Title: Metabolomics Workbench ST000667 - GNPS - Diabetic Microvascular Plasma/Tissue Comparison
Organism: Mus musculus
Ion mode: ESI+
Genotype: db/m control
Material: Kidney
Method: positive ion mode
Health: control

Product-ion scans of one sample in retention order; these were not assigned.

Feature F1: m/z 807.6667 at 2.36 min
mz,intensity
104.104,6
104.111,12
184.076,25
295.194,100
313.203,54
448.267,13
489.236,41
551.413,58
551.439,29
747.449,33
807.663,87

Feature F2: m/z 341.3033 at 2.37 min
mz,intensity
59.062,4
59.072,3
152.062,10
161.848,3
165.069,6
165.083,2
167.086,2
215.038,2
228.093,4
229.041,6
247.048,12
249.203,2
251.048,4
259.068,2
265.070,2
281.069,2
281.249,2
292.259,2
296.296,7
323.216,4
324.326,3
341.307,100

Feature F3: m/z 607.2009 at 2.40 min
mz,intensity
59.065,12
104.107,2
203.001,1
217.016,4
218.022,4
307.275,2
371.056,1
411.047,1
427.227,1
478.790,1
536.862,2
546.342,5
547.361,1
554.315,2
554.348,1
554.834,20
605.190,2
607.205,100

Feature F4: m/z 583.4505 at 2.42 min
mz,intensity
104.108,3
184.073,11
195.037,5
371.056,4
507.363,6
524.370,15
525.375,100

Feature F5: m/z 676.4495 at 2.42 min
mz,intensity
104.108,3
184.073,34
195.036,26
262.089,4
341.298,16
482.326,13
482.334,12
524.349,23
546.337,13
546.360,5
616.171,100
616.194,50
616.223,12
616.277,11
618.376,11

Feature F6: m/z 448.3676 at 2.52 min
mz,intensity
59.063,65
116.968,4
195.035,18
196.039,15
253.089,9
254.092,13
372.060,5
388.248,3
390.069,4
448.366,100

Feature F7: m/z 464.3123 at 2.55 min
mz,intensity
184.080,3
223.058,2
292.303,8
310.313,2
326.983,1
404.205,9
404.229,5
421.274,1
423.287,4
431.092,4
447.131,6
464.310,100

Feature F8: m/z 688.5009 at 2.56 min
mz,intensity
125.099,4
171.102,7
184.073,6
227.127,26
239.239,3
245.136,7
257.119,6
310.308,3
341.310,17
397.219,62
415.230,54
465.221,8
483.366,77
526.302,26
627.293,10
628.244,4
653.442,24
653.465,83
671.365,3
671.434,3
671.471,28
688.501,100

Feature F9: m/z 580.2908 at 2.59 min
mz,intensity
439.343,16
459.216,57
477.227,34
519.180,4
519.238,10
520.268,100
538.272,12
580.290,33

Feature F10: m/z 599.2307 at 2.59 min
mz,intensity
119.087,5
226.986,14
439.100,6
479.127,5
479.146,8
557.183,100
599.239,16

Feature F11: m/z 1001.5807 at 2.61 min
mz,intensity
464.004,2
600.240,1
879.453,2
879.476,22
897.478,6
897.540,2
915.484,3
939.555,2
940.530,29
1001.581,100

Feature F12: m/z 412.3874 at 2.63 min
mz,intensity
59.063,56
217.019,7
218.020,8
232.985,3
250.996,2
293.002,4
311.015,2
352.044,4
376.320,2
395.259,2
412.388,100

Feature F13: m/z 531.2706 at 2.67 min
mz,intensity
59.063,11
119.087,64
133.064,9
195.037,20
217.016,10
237.078,10
253.094,12
263.127,11
320.946,10
337.241,11
380.905,18
390.973,34
408.928,9
408.979,9
424.909,10
429.002,8
449.008,15
469.007,18
470.936,20
487.291,10
488.278,20
531.270,100

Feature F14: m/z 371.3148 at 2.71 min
mz,intensity
59.064,48
116.969,52
123.116,10
184.854,8
195.036,100
232.986,10
250.994,12
268.947,7
293.004,15
301.285,12
310.310,9
311.011,12
312.304,10
319.303,24
329.005,16
329.020,8
336.325,24
337.311,11
353.054,20
354.314,7
354.337,37
371.316,41

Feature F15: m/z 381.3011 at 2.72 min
mz,intensity
100.113,13
172.943,35
195.124,15
200.972,25
214.955,16
218.984,17
232.999,31
260.956,24
260.970,17
276.970,15
278.981,24
279.015,17
301.049,16
321.008,27
321.041,16
321.214,71
333.285,19
339.233,31
350.303,15
362.926,11
363.318,13
381.302,100

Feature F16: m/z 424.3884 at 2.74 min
mz,intensity
59.064,38
89.061,18
133.088,25
147.105,4
149.022,25
177.110,8
230.248,11
239.148,100
279.160,4
281.969,6
282.276,10
364.262,12
406.312,3
407.248,21
407.262,3
407.298,5
407.334,69
407.358,4
424.390,15

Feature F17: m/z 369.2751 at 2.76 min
mz,intensity
59.063,3
121.103,2
195.033,1
221.075,1
232.152,1
248.915,1
271.223,1
295.195,6
299.269,2
309.007,2
309.210,20
313.200,1
326.993,1
327.081,1
327.219,8
334.185,1
334.280,2
334.303,5
335.299,2
352.291,1
352.321,12
369.276,100

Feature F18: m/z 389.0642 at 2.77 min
mz,intensity
116.968,30
134.979,5
195.036,100
371.054,19
389.063,8

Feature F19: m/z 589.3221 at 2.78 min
mz,intensity
59.063,18
201.044,30
219.052,14
395.073,100
395.098,3
395.226,6
425.189,5
455.198,4
467.187,7
485.220,4
503.194,4
527.205,4
529.226,4
529.270,10
545.195,11
589.326,73

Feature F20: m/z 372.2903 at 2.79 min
mz,intensity
59.059,2
95.090,2
109.102,5
116.972,3
117.966,2
195.038,3
196.039,8
243.183,3
265.068,4
268.299,7
326.286,1
327.195,4
337.248,5
337.313,11
354.339,1
355.113,37
372.291,100

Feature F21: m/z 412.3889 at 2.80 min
mz,intensity
59.064,49
148.893,2
217.017,13
218.020,14
232.985,3
250.989,9
293.011,7
311.025,3
352.055,9
353.258,5
377.367,18
395.264,5
412.390,100

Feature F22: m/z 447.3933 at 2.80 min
mz,intensity
59.064,7
116.968,11
123.118,5
134.978,4
195.037,70
253.089,53
371.052,17
371.067,2
374.303,29
387.018,2
389.055,6
389.071,2
447.392,100

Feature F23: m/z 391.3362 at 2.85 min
mz,intensity
81.073,2
116.972,8
123.116,14
149.024,39
153.992,3
167.033,13
184.870,1
195.038,12
196.039,14
197.035,6
197.045,6
267.018,4
303.019,5
304.868,3
330.967,3
331.213,13
348.968,7
354.784,14
373.058,12
391.332,100

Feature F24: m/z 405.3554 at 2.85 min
mz,intensity
59.061,55
59.067,41
195.038,100
212.939,26
238.923,83
240.906,83
256.947,29
319.295,64

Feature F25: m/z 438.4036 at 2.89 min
mz,intensity
59.064,20
89.061,15
98.979,3
133.086,22
149.026,7
177.110,6
239.147,100
256.966,5
257.964,8
274.966,3
303.252,4
319.276,7
320.274,9
378.270,14
380.379,4
420.325,9
421.292,12
421.347,39

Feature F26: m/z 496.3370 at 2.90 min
mz,intensity
57.074,1
59.084,1
86.096,4
89.061,4
104.109,4
125.003,2
133.084,2
133.095,2
184.074,20
218.021,2
283.173,22
304.000,2
324.332,2
341.305,9
355.318,30
435.282,5
435.936,2
478.324,13
479.371,1
479.393,5
496.332,100

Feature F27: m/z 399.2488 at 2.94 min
mz,intensity
59.064,11
98.976,5
101.094,4
123.117,4
143.013,3
174.938,9
180.979,3
199.073,28
214.957,6
217.014,6
232.971,8
234.995,3
256.887,4
256.962,33
274.976,13
279.049,4
299.161,49
338.968,85
339.093,3
356.979,5
399.248,100

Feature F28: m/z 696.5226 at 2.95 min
mz,intensity
133.087,4
195.033,7
309.282,42
479.225,4
581.535,2
581.560,10
618.003,7
636.329,7
636.352,8
639.542,2
679.495,5
696.514,100

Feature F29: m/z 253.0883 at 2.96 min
mz,intensity
59.064,33
88.937,3
114.952,3
116.968,76
134.980,5
195.036,100
253.088,10

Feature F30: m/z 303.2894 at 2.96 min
mz,intensity
57.074,9
59.062,13
85.104,5
89.059,27
138.964,100
180.978,53
181.013,31
198.893,16
200.989,24
220.973,26
